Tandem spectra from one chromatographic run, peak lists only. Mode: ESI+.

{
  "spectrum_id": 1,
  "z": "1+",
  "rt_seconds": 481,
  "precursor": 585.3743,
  "peakList": [[83.9850,2],[102.0240,22],[123.0950,15],[158.9340,3],[184.1700,14],[202.1190,19],[216.0390,25],[216.9780,1],[228.0261,1],[284.2330,22],[298.1460,1],[302.2771,6],[324.2420,3],[328.2391,2],[371.1320,18],[385.3270,11],[402.0650,2],[411.4550,1],[449.2630,4],[467.3560,5],[485.2990,9],[585.3660,100]]
}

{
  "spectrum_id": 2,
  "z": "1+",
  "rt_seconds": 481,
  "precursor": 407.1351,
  "peakList": [[80.9071,23],[82.9720,20],[90.9430,15],[105.0480,14],[134.9921,100],[142.9771,8],[145.0350,10],[158.9470,11],[193.1261,9],[202.9780,42],[213.0571,7],[220.9850,17],[226.9920,15],[230.9890,13],[242.8971,7],[270.9580,33],[289.0180,15],[291.0591,9],[292.8970,14],[338.9230,9],[339.2320,7],[360.9770,8]]
}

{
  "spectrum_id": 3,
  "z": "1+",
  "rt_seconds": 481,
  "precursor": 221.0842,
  "peakList": [[54.9860,3],[57.0241,5],[69.0030,3],[72.9630,24],[74.9980,8],[80.9960,5],[82.9901,4],[91.0701,20],[92.9591,13],[95.0891,5],[96.9130,6],[105.0790,6],[121.0680,5],[123.0880,8],[134.9940,4],[149.0150,100],[163.0140,6],[165.0161,5],[177.1520,4],[181.1490,4],[205.0260,20],[208.9800,9]]
}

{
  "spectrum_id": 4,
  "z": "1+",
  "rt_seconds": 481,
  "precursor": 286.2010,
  "peakList": [[56.9771,32],[69.0480,12],[80.9380,45],[84.9860,100],[90.9800,16],[95.0831,11],[97.1190,15],[102.1240,14],[102.9980,12],[112.0991,15],[123.1490,38],[125.0881,15],[144.8980,18],[150.0500,23],[160.0300,21],[163.8721,13],[201.9861,12],[218.0441,12],[226.0200,57],[244.0130,56],[269.0171,12],[270.0910,10]]
}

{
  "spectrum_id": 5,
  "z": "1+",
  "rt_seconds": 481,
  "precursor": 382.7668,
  "peakList": [[80.9130,42],[91.0470,5],[126.1200,6],[134.9790,15],[140.9370,9],[189.0070,9],[196.8931,10],[203.0670,100],[206.8970,12],[209.0490,5],[215.9570,8],[241.9801,20],[246.8500,11],[257.0070,6],[264.8390,5],[267.0150,11],[269.0021,6],[315.1370,6],[322.8590,8],[324.7790,11],[342.7621,6],[343.1570,5]]
}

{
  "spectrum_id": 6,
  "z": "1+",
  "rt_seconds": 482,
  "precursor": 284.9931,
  "peakList": [[56.9671,3],[62.9700,3],[80.9290,100],[82.9640,3],[84.0861,6],[87.9840,3],[90.9140,34],[99.0390,4],[123.0641,4],[141.9440,4],[143.1051,4],[144.1440,3],[148.9920,8],[158.9490,5],[202.1520,3],[217.0381,5],[225.0331,2],[242.9770,2],[269.0341,3]]
}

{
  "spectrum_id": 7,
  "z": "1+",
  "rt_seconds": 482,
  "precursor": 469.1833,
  "peakList": [[80.9460,34],[86.0951,12],[90.9650,12],[102.0421,100],[123.1070,23],[134.9850,17],[168.1281,50],[184.1701,26],[206.9380,29],[216.9750,41],[264.9100,19],[274.8660,16],[281.1711,11],[329.1711,13],[332.9690,36],[343.0620,25],[350.9670,11],[352.9080,11],[369.2061,35],[401.2240,15],[409.0650,15],[410.8600,11]]
}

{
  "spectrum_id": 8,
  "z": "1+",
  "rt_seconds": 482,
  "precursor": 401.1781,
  "peakList": [[80.9060,100],[82.9361,13],[91.0031,25],[123.0720,38],[128.8800,15],[135.0340,32],[148.9160,19],[158.9570,12],[196.8540,19],[203.0580,13],[206.9471,31],[216.8961,29],[234.9230,32],[264.9670,20],[269.0570,11],[271.0900,11],[275.0340,14],[285.0821,11],[286.9890,16],[333.1230,17],[343.1350,35],[353.2420,15]]
}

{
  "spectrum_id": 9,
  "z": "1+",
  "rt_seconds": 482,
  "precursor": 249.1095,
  "peakList": [[54.9350,9],[56.9770,9],[57.9910,43],[58.9700,8],[81.0600,49],[84.0960,63],[91.0080,8],[99.0540,73],[100.9701,21],[114.9320,31],[123.0580,29],[133.9730,17],[140.0560,8],[143.0540,13],[145.0590,67],[158.9290,37],[162.1300,11],[194.1081,9],[202.1550,100],[216.1330,16],[222.0471,14],[232.0550,22]]
}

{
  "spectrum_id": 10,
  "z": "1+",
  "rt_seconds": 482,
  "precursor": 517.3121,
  "peakList": [[91.0120,18],[102.0350,100],[123.0660,42],[184.1090,21],[197.0371,16],[200.1650,40],[217.0010,15],[221.0940,53],[225.1640,16],[239.1090,31],[255.0921,18],[257.1640,35],[295.1530,19],[302.1761,32],[311.1270,25],[313.0760,32],[328.9661,17],[381.1060,24],[443.1690,15],[449.4010,70],[470.2970,16],[499.3220,23]]
}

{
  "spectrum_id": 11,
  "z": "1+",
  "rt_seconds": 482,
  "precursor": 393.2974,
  "peakList": [[81.0130,79],[84.0310,31],[84.9740,54],[99.0221,33],[143.0350,100],[144.9150,46],[184.1291,63],[193.2330,47],[199.8970,63],[202.0650,87],[208.8790,40],[209.2210,59],[209.9410,49],[216.1101,61],[250.1610,37],[253.0871,42],[260.1331,36],[271.1610,31],[287.1181,37],[298.2490,40],[302.0390,63],[336.1211,43]]
}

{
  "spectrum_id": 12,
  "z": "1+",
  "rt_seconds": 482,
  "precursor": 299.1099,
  "peakList": [[54.9190,3],[57.0220,6],[64.9720,4],[68.8911,3],[80.9331,24],[82.9530,7],[85.0370,3],[90.9511,10],[104.9331,30],[117.1080,8],[123.1050,5],[135.0550,8],[162.9510,15],[163.9131,4],[165.0120,15],[170.9700,3],[211.0360,3],[222.9090,3],[231.0530,6],[240.9870,11],[281.1411,100],[283.0590,5]]
}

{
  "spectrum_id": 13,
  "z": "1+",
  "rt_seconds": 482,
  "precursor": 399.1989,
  "peakList": [[54.9390,23],[57.0111,48],[71.0050,25],[80.9941,41],[83.0480,41],[85.0350,25],[101.0510,36],[111.0520,30],[123.0591,30],[128.9900,24],[134.9550,100],[142.9870,28],[195.0650,23],[199.1240,75],[203.0410,45],[212.9901,63],[219.0030,32],[262.9571,26],[273.0381,38],[299.1840,38],[339.1460,31],[341.1970,24]]
}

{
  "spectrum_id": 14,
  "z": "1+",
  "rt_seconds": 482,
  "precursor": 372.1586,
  "peakList": [[73.0151,13],[81.0010,8],[91.0400,12],[100.9841,10],[102.0910,12],[111.0850,8],[123.1360,31],[129.0500,9],[143.0411,19],[148.0560,11],[158.0940,19],[159.0121,7],[176.0450,88],[184.1340,8],[202.1210,13],[216.1871,31],[246.1720,9],[250.1360,10],[265.1761,11],[286.0070,20],[356.0641,11],[372.1620,100]]
}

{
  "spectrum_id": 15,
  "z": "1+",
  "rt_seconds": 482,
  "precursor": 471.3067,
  "peakList": [[80.9880,5],[102.0701,100],[123.0820,31],[125.0450,5],[128.1310,4],[135.0280,4],[164.9021,15],[184.1640,16],[201.9991,15],[209.0200,4],[216.9950,4],[284.1871,5],[301.8710,4],[302.2291,6],[324.2880,13],[331.2160,29],[334.9650,5],[343.0280,6],[355.1090,4],[371.2931,67],[413.1571,4],[424.2220,8]]
}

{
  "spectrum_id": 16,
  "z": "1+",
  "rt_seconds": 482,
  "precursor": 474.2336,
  "peakList": [[81.0550,5],[84.1110,3],[88.8901,3],[102.0030,7],[114.9840,4],[123.0970,35],[133.9880,4],[142.8400,2],[159.0220,13],[176.0930,10],[203.1430,3],[210.0051,3],[216.1340,100],[242.1750,4],[260.0201,65],[286.1960,4],[327.0120,2],[341.7601,3],[342.3110,4],[406.0610,3],[416.0540,2],[474.2390,79]]
}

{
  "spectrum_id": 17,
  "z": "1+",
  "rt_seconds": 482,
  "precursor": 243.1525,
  "peakList": [[43.9510,7],[55.0270,3],[56.9571,20],[57.9641,5],[62.0061,13],[67.0471,7],[81.1060,25],[83.0051,3],[83.9881,13],[85.0120,12],[102.0620,100],[102.9850,7],[107.0030,3],[116.0760,5],[123.1401,41],[128.0910,6],[143.0300,25],[144.9921,13],[169.1151,3],[184.9980,4],[193.1960,13],[202.1290,34]]
}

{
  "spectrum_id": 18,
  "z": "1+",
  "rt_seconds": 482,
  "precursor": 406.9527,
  "peakList": [[80.9911,38],[82.8830,24],[90.9731,20],[102.0850,12],[104.9710,14],[123.1400,10],[135.0150,100],[142.9580,10],[144.8981,15],[159.0130,9],[203.0181,36],[220.9341,14],[230.9230,13],[233.0300,10],[242.8820,8],[270.9410,38],[278.9431,11],[288.9740,15],[290.9431,10],[339.0750,14],[348.8530,10],[366.8470,9]]
}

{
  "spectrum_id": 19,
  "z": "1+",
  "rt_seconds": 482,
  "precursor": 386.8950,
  "peakList": [[80.9761,57],[82.9460,16],[90.9800,8],[123.1550,13],[135.0011,100],[143.0021,20],[144.9740,10],[149.0340,8],[183.0081,11],[191.0620,22],[220.9361,11],[225.0030,12],[226.9660,15],[251.1610,8],[255.0840,13],[266.7950,12],[270.9570,32],[282.9510,8],[318.9150,13],[328.7810,10],[329.1770,11],[346.8900,15]]
}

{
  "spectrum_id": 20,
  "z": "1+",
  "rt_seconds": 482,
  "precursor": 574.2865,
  "peakList": [[81.0320,12],[84.0760,5],[91.0010,6],[123.0420,28],[133.0511,5],[159.0600,22],[176.0701,14],[216.1431,100],[227.0030,3],[242.0790,4],[246.0750,4],[303.0540,4],[359.8491,10],[360.2231,76],[433.2950,5],[442.1811,4],[448.9840,4],[513.7250,3],[516.1111,5],[534.4170,5],[544.7230,6],[556.3500,5]]
}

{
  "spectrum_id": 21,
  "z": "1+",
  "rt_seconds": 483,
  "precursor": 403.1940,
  "peakList": [[80.9411,62],[91.0080,33],[99.0780,100],[100.0790,27],[123.1360,29],[148.9080,24],[171.0790,31],[197.0030,41],[208.9580,24],[216.9380,35],[220.9740,41],[222.0610,44],[224.9830,68],[225.9581,72],[226.9950,23],[239.0620,46],[240.0550,63],[255.0880,39],[267.0120,31],[296.0951,60],[329.1780,26],[335.0030,38]]
}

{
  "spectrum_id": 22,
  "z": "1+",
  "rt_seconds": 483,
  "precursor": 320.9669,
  "peakList": [[64.8850,7],[82.8810,33],[90.9030,8],[99.0000,27],[102.0450,10],[120.9740,7],[123.0880,9],[135.0070,73],[140.8920,17],[142.9660,11],[144.9770,17],[146.9360,8],[184.9190,27],[191.0640,9],[203.0121,100],[205.0130,15],[252.8310,9],[253.2101,10],[260.9580,12],[262.7400,8],[263.0870,14],[302.9770,11]]
}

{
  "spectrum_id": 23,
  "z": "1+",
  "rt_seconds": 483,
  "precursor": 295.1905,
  "peakList": [[57.0070,5],[64.9980,3],[73.0660,16],[81.0191,9],[83.0380,2],[84.1160,3],[85.0770,3],[91.0370,100],[99.0270,2],[123.0770,12],[143.0740,7],[145.0220,4],[158.9100,30],[184.2030,2],[193.1290,3],[202.1250,11],[216.0530,6],[221.1600,2],[225.0031,69],[227.0260,15],[237.1241,2]]
}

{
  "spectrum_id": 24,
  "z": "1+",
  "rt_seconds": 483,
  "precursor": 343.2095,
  "peakList": [[80.9570,12],[82.9070,5],[86.1180,9],[86.9950,5],[89.0080,4],[90.9490,3],[99.9991,3],[102.1380,8],[123.0860,23],[133.1361,5],[143.0141,3],[144.1230,25],[149.9720,6],[159.0420,3],[164.0950,11],[176.0610,3],[202.1051,4],[202.9931,100],[216.1640,4],[220.1260,4],[225.9750,4],[327.2321,4]]
}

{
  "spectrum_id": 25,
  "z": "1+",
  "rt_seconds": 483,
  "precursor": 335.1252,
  "peakList": [[81.0340,100],[82.9140,39],[85.0620,8],[90.9370,18],[123.0200,7],[135.0730,6],[140.8710,13],[149.0040,14],[161.0280,6],[184.2030,5],[198.9840,14],[203.0521,5],[206.9801,7],[217.0810,17],[218.9480,9],[220.9010,5],[267.1570,5],[274.9590,5],[276.7910,7],[277.2310,5],[284.8720,6],[317.0441,7]]
}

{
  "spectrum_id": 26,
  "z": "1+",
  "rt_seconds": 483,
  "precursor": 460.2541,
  "peakList": [[81.1080,6],[84.0470,4],[102.1251,17],[123.1320,34],[145.0870,4],[148.9290,5],[159.0130,15],[167.0181,4],[176.1021,6],[188.9700,4],[206.0750,5],[216.1320,100],[222.1670,3],[225.9930,5],[239.2740,3],[240.0140,4],[242.0630,4],[246.1750,78],[299.9991,6],[320.1690,13],[360.1050,34],[460.2520,85]]
}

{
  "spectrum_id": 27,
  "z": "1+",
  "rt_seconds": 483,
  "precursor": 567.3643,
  "peakList": [[84.0360,15],[123.1200,9],[152.0380,4],[158.8900,5],[166.0331,16],[202.0450,15],[202.9001,3],[216.1511,7],[267.0561,4],[284.1960,35],[285.1300,10],[353.3220,4],[367.1620,5],[385.0701,4],[445.3381,3],[485.2650,100],[507.1450,3],[509.1760,5],[511.1010,4],[511.6230,4],[518.2710,3],[527.2881,4]]
}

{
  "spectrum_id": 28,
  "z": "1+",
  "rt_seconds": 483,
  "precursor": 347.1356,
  "peakList": [[80.9420,100],[82.9280,35],[91.0130,49],[102.0191,56],[103.0160,24],[123.1190,22],[124.0770,18],[135.0610,11],[143.0760,11],[158.8560,14],[168.9390,10],[210.9151,14],[218.9830,11],[220.9371,26],[224.0610,35],[228.8910,12],[230.9680,23],[246.0840,22],[247.0871,44],[278.8320,19],[286.7821,10],[289.0500,28]]
}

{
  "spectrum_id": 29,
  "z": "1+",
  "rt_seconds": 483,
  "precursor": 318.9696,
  "peakList": [[64.9051,7],[80.9881,100],[82.9901,21],[91.0311,11],[99.0270,14],[121.0220,65],[123.0501,5],[135.0640,91],[138.8690,17],[140.9270,7],[142.9341,10],[144.9890,12],[191.0330,18],[192.9331,5],[198.9671,7],[203.0170,97],[217.0251,6],[225.0780,47],[251.0320,7],[259.0780,9],[260.9561,10],[301.1040,8]]
}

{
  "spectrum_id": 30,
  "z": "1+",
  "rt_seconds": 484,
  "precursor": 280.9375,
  "peakList": [[73.0150,15],[80.9930,44],[82.9820,100],[91.0080,61],[96.9660,12],[105.0040,26],[116.9660,25],[123.0940,17],[135.0230,11],[144.9480,57],[163.0090,23],[163.9931,16],[165.0811,32],[175.0190,23],[212.9870,21],[220.9860,32],[222.9520,71],[234.9910,17],[244.8380,18],[253.0830,11],[263.0901,21],[266.9500,37]]
}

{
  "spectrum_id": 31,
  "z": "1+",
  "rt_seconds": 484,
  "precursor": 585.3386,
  "peakList": [[81.0010,11],[84.0890,12],[102.0900,71],[123.1001,47],[135.0461,5],[166.0400,9],[184.1830,52],[202.0370,80],[216.1581,84],[228.0720,6],[284.2291,100],[302.1631,16],[324.2370,15],[328.1771,6],[331.1131,8],[345.0831,7],[371.2581,80],[385.2430,40],[402.1980,15],[449.2350,11],[467.2410,14],[485.2631,46]]
}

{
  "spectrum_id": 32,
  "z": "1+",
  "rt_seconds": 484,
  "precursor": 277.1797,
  "peakList": [[56.9940,8],[58.0820,19],[59.9270,6],[81.0530,11],[97.1310,7],[115.0720,11],[123.0181,12],[134.9951,7],[141.8721,7],[159.0141,10],[159.9240,8],[161.9610,18],[164.1120,6],[171.1790,9],[202.1060,15],[203.9940,83],[206.1160,41],[210.0250,13],[215.9811,6],[222.0800,100],[236.1620,13],[258.1810,13]]
}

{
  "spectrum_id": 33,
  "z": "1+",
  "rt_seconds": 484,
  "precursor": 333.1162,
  "peakList": [[80.9191,100],[83.0010,8],[90.9910,14],[99.0150,6],[123.0660,16],[128.9580,6],[135.0251,24],[143.0270,16],[148.9791,6],[159.0600,10],[166.9120,9],[188.8640,5],[197.0230,15],[202.1020,18],[207.0651,6],[216.0540,16],[217.0000,13],[219.0030,5],[250.0941,7],[264.9760,7],[273.0560,7],[275.0160,10]]
}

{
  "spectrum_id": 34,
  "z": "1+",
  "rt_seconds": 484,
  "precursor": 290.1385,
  "peakList": [[57.9330,12],[80.9901,72],[84.0031,19],[85.0941,11],[90.9840,16],[99.0480,14],[102.1090,43],[123.1320,65],[143.0620,31],[145.0621,41],[148.0470,100],[149.0390,84],[161.9700,14],[163.9640,14],[165.1740,9],[166.0060,50],[167.0030,55],[168.0660,85],[169.1400,10],[193.0980,15],[202.0480,78],[243.2130,11]]
}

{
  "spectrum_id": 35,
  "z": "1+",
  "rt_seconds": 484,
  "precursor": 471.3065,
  "peakList": [[80.9920,15],[99.1130,7],[101.0530,6],[102.0380,54],[103.1210,7],[115.0221,6],[123.0311,36],[158.8820,7],[164.9121,9],[176.0450,10],[184.1661,8],[201.1011,8],[202.0080,10],[203.0071,6],[210.0841,11],[216.1060,100],[218.9220,6],[258.1740,86],[284.1861,7],[372.1811,38],[390.2861,7],[425.3831,7]]
}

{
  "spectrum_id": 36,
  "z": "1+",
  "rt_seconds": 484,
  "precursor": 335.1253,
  "peakList": [[80.8690,46],[84.0910,17],[85.0480,16],[90.9800,20],[101.0400,28],[109.0680,14],[111.0700,14],[122.1030,41],[123.1030,33],[135.0120,14],[138.1681,25],[149.9141,22],[160.0350,17],[162.0740,26],[182.0190,27],[195.0050,13],[199.9831,50],[204.1671,21],[210.1150,100],[219.9560,23],[267.8750,15],[316.1010,15]]
}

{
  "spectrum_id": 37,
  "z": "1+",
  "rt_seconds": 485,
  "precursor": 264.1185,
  "peakList": [[57.9531,4],[80.9990,2],[82.9591,2],[102.1311,5],[123.0950,6],[144.1431,4],[202.0820,4],[204.0560,46],[206.0620,6],[214.1171,2],[219.9370,6],[221.0480,2],[222.0311,100],[246.0141,3],[247.0920,3]]
}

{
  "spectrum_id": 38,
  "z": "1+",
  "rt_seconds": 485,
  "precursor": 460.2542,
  "peakList": [[102.0430,23],[123.0590,56],[124.1340,28],[133.0300,16],[149.0341,19],[159.0500,18],[216.1111,100],[217.0810,77],[221.1091,15],[225.0110,20],[227.0060,22],[239.0871,19],[246.0831,77],[247.0721,52],[255.1631,25],[269.0830,22],[300.9861,24],[325.0180,18],[329.1740,24],[361.1510,47],[393.2120,16],[403.0930,21]]
}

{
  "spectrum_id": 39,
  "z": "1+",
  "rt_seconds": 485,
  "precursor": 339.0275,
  "peakList": [[64.9581,8],[80.9600,29],[82.9490,24],[90.8990,49],[104.8960,32],[135.0271,100],[143.0020,6],[144.9570,19],[158.8831,20],[172.9310,26],[185.1501,8],[203.0201,90],[209.0020,5],[212.9261,5],[219.0200,5],[221.0040,19],[222.8840,16],[242.7760,12],[243.1750,6],[270.9731,36],[281.0591,8],[292.9750,11]]
}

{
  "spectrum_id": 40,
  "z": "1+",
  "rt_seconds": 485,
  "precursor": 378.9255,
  "peakList": [[80.9761,100],[82.9441,48],[102.1040,10],[106.9570,18],[123.1190,23],[134.9700,38],[143.0390,29],[145.0020,8],[159.0530,8],[174.9830,20],[184.9980,11],[191.0340,9],[198.9091,10],[202.0660,17],[203.0101,16],[216.1120,22],[230.9601,12],[242.8560,17],[250.1541,16],[260.1100,15],[311.0230,12],[321.0410,24]]
}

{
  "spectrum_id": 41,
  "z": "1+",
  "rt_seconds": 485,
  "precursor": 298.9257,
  "peakList": [[56.9530,4],[62.9030,3],[64.9051,4],[80.9290,19],[82.9720,6],[91.0181,8],[104.9451,31],[117.0740,9],[123.1361,4],[135.0460,7],[143.0050,3],[162.9651,13],[164.0590,6],[165.0520,17],[172.9180,5],[202.0760,3],[213.0290,3],[222.9860,3],[230.9870,5],[240.9100,14],[281.0830,100],[283.1470,3]]
}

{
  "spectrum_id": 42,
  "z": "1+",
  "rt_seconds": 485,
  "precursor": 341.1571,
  "peakList": [[54.9301,13],[73.0461,99],[80.8850,37],[82.9641,20],[90.9930,100],[99.0871,66],[104.9210,17],[123.0330,20],[144.9841,13],[146.9550,16],[160.9160,15],[183.0330,13],[205.0830,27],[209.0380,22],[221.0170,12],[222.9550,26],[244.9541,22],[267.0851,13],[273.0020,44],[282.9300,14],[298.9630,11],[325.0900,36]]
}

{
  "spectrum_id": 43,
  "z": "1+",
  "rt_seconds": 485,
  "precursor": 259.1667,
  "peakList": [[57.8920,9],[80.9280,100],[82.9950,59],[99.1180,11],[101.0731,24],[102.1360,10],[110.9300,13],[128.9230,15],[133.0500,16],[140.9680,12],[142.9240,15],[158.9730,23],[175.0001,9],[184.9700,13],[191.0120,60],[199.0561,10],[201.1560,8],[213.0410,23],[215.0350,21],[217.0150,14],[231.1650,15],[241.1640,16]]
}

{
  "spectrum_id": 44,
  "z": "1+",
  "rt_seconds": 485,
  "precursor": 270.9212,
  "peakList": [[56.9600,2],[57.9281,3],[80.9240,11],[82.9700,9],[87.9971,2],[90.9840,7],[102.1150,2],[104.9660,44],[117.0551,8],[123.0861,7],[135.0150,100],[142.0670,5],[143.0420,3],[144.9580,8],[164.8440,2],[171.0680,3],[202.1140,3],[203.0410,13],[213.0690,6],[221.0160,5],[229.0571,3],[242.8660,8]]
}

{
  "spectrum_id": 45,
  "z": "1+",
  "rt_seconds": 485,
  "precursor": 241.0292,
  "peakList": [[54.9410,13],[56.9851,12],[64.9600,7],[69.0440,9],[81.0400,9],[83.0271,11],[85.0560,6],[91.0171,25],[95.0420,6],[97.0230,6],[100.0431,14],[105.0421,100],[109.0110,9],[111.1010,8],[121.0691,10],[123.1260,6],[142.0141,13],[181.0240,7],[184.9991,7],[197.0790,6],[198.9630,10],[222.9940,25]]
}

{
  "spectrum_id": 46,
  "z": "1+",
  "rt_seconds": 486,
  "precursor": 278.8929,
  "peakList": [[57.0640,11],[60.9971,9],[80.9161,44],[82.9370,9],[86.9781,2],[90.9601,10],[104.9830,3],[142.9270,7],[149.0031,100],[219.1190,2],[220.9451,11],[260.9561,2]]
}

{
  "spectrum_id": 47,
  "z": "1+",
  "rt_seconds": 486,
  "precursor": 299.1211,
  "peakList": [[57.0210,6],[64.9451,4],[69.0230,3],[80.9041,15],[82.9610,6],[90.9120,8],[105.0141,22],[117.0400,9],[123.1150,4],[135.0500,6],[162.9590,11],[163.9521,4],[165.0470,21],[170.9220,3],[173.0221,5],[202.0371,3],[222.8650,3],[230.8940,3],[239.0421,5],[240.8080,6],[241.2530,3],[281.1220,100]]
}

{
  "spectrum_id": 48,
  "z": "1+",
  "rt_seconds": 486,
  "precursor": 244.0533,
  "peakList": [[55.0061,76],[56.9820,13],[69.0710,12],[73.0051,19],[81.0230,11],[83.0751,100],[84.9501,77],[87.0670,52],[101.1120,12],[102.1021,42],[102.9901,22],[104.0390,39],[107.9691,15],[123.1440,25],[124.0271,10],[144.0591,90],[159.9660,26],[164.0341,38],[170.0140,13],[176.0220,14],[202.0481,14],[225.9790,31]]
}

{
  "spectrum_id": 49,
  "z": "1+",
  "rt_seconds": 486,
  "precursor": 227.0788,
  "peakList": [[54.9540,24],[72.9761,6],[83.0981,13],[84.9491,3],[90.9800,100]]
}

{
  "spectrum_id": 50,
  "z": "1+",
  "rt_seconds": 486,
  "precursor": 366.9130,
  "peakList": [[59.0080,6],[80.9321,39],[82.8900,8],[84.8800,17],[90.9390,21],[104.9620,31],[134.9371,17],[163.0100,6],[172.9220,6],[191.0260,23],[203.0930,10],[220.9530,7],[222.9321,6],[226.0491,49],[230.8490,15],[240.8680,20],[244.0251,100],[248.9130,24],[270.9880,16],[299.0160,11],[306.9740,10],[308.8300,9]]
}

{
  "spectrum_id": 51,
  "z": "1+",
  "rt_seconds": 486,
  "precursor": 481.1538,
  "peakList": [[80.9660,73],[82.9040,56],[90.9601,56],[134.9850,27],[142.8971,20],[158.9021,53],[164.8800,43],[190.9510,17],[208.9140,52],[216.9780,98],[218.9660,100],[226.9480,61],[230.8690,24],[249.0830,15],[276.8790,20],[287.0810,19],[296.9010,23],[344.7610,23],[355.0681,15],[360.8990,15],[365.0280,28],[423.0120,17]]
}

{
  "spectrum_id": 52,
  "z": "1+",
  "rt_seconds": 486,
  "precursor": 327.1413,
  "peakList": [[64.9560,19],[80.8830,57],[82.9560,26],[98.9081,100],[121.0251,11],[123.0290,16],[137.0591,9],[140.9061,10],[142.9600,12],[153.0141,11],[174.8860,14],[188.9270,17],[191.0310,97],[197.0490,12],[208.9621,17],[229.1010,10],[232.8660,18],[233.2251,9],[251.0030,14],[258.9290,14],[266.9500,15],[268.8600,16]]
}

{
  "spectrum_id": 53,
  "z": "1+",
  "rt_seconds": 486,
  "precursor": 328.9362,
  "peakList": [[80.9670,58],[82.9670,17],[98.9480,72],[102.1220,7],[104.9740,9],[123.0851,18],[134.9540,100],[142.9940,12],[144.8870,17],[149.0720,7],[162.9251,15],[174.9861,9],[182.9710,12],[197.0650,9],[202.0500,10],[203.0250,84],[216.1440,10],[220.9110,9],[243.0011,15],[255.0840,13],[269.0320,10],[270.9190,42]]
}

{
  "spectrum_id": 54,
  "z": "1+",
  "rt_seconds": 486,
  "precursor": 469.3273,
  "peakList": [[86.1031,15],[100.9501,4],[102.0331,100],[168.0970,41],[184.2181,23],[191.0350,6],[196.9420,5],[202.1431,9],[248.9901,5],[261.0571,5],[286.2360,19],[289.0070,5],[294.1340,5],[302.2480,7],[329.2070,13],[332.8690,11],[343.1860,13],[345.3020,10],[353.0821,10],[369.2950,21],[411.0120,8],[411.3641,5]]
}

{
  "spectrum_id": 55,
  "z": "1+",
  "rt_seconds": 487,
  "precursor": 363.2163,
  "peakList": [[80.9640,5],[90.9930,100],[98.9751,3],[102.0640,4],[121.0760,7],[123.0850,4],[149.0260,13],[158.8660,61],[188.9900,2],[202.0150,2],[226.8730,8],[227.2700,2],[245.0520,2],[269.0271,3],[304.9530,4],[309.2021,2],[313.2240,2],[327.1690,3]]
}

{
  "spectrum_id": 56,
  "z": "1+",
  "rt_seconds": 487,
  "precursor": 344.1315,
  "peakList": [[80.9870,15],[82.9540,4],[86.0230,7],[89.0730,5],[90.9531,4],[102.0771,5],[133.1670,3],[134.9890,4],[143.0500,5],[144.1010,18],[150.0421,5],[158.9451,6],[159.8430,3],[163.9480,10],[203.0051,100],[215.1680,3],[216.0750,7],[220.0891,5],[226.0031,7],[244.0450,4],[326.0740,3],[327.0171,4]]
}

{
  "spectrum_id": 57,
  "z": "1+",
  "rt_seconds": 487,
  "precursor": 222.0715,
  "peakList": [[73.0441,14],[74.0370,9],[80.8921,5],[91.0530,19],[92.0151,10],[100.0500,4],[165.9840,4],[173.9881,3],[202.1880,3],[204.0621,100]]
}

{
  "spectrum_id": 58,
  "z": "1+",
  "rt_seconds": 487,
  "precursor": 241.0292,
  "peakList": [[54.9641,7],[56.9440,6],[57.9650,12],[81.0541,11],[86.0630,83],[88.0090,6],[99.0410,10],[100.9850,24],[102.0971,8],[106.0050,6],[114.1481,24],[126.0530,64],[128.0550,7],[157.9490,100],[158.9890,11],[159.9950,44],[163.9951,6],[167.9321,36],[175.9541,41],[214.0511,20],[216.0430,96],[233.9320,13]]
}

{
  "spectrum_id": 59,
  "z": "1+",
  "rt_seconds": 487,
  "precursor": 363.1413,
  "peakList": [[56.9510,4],[80.9221,5],[91.0021,100],[121.0301,4],[123.0930,2],[148.9451,12],[158.9400,63],[226.9800,11],[244.9320,3],[247.0430,2],[303.0580,3],[305.0260,7],[327.1770,3]]
}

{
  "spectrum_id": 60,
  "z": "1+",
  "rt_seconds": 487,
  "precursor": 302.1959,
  "peakList": [[57.9211,18],[80.9810,29],[90.9420,37],[99.0010,27],[102.0291,100],[103.0370,48],[104.9780,12],[123.0970,38],[124.1411,31],[135.0570,12],[145.0890,11],[166.9100,50],[175.0500,11],[177.0701,22],[191.1690,13],[202.1460,18],[203.1460,26],[234.9021,37],[243.0010,49],[244.9510,89],[257.0980,13],[285.1841,27]]
}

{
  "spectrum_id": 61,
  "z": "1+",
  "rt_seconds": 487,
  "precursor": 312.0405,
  "peakList": [[57.0601,5],[72.9831,10],[80.9270,4],[85.0290,8],[86.0210,6],[91.0011,20],[107.9420,13],[123.0581,4],[134.0361,6],[158.9371,6],[176.0771,100],[190.1380,9],[217.9760,6],[221.0490,26],[222.0690,35],[225.0700,12],[225.9190,12],[239.1770,19],[240.0950,52],[254.1850,5],[264.2031,38],[294.1241,6]]
}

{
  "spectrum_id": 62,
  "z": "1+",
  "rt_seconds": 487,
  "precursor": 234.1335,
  "peakList": [[44.9230,19],[54.9340,21],[56.9110,18],[71.0780,11],[81.0160,31],[83.0040,20],[84.0620,22],[85.0170,11],[89.0060,20],[99.0701,14],[101.0240,17],[102.0121,18],[107.9450,12],[111.0311,66],[118.8850,13],[137.0570,9],[155.0280,86],[173.0710,98],[176.0090,43],[199.1300,12],[216.1120,14],[217.1490,100]]
}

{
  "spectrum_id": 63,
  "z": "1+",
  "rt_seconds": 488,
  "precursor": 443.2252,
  "peakList": [[80.9590,17],[82.9030,16],[90.9790,22],[102.1110,18],[123.0430,27],[133.0650,31],[142.9211,30],[148.9821,25],[167.0520,21],[170.9360,22],[191.0491,24],[216.1360,16],[221.0070,87],[237.0751,13],[238.7940,12],[239.1620,100],[249.0121,45],[285.0981,14],[299.0380,20],[343.1190,13],[355.0840,21],[385.0580,12]]
}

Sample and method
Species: Homo sapiens
MS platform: Orbitrap Eclipse
Material: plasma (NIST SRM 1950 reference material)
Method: MS/MS in quadrupole linear ion trap
Dataset: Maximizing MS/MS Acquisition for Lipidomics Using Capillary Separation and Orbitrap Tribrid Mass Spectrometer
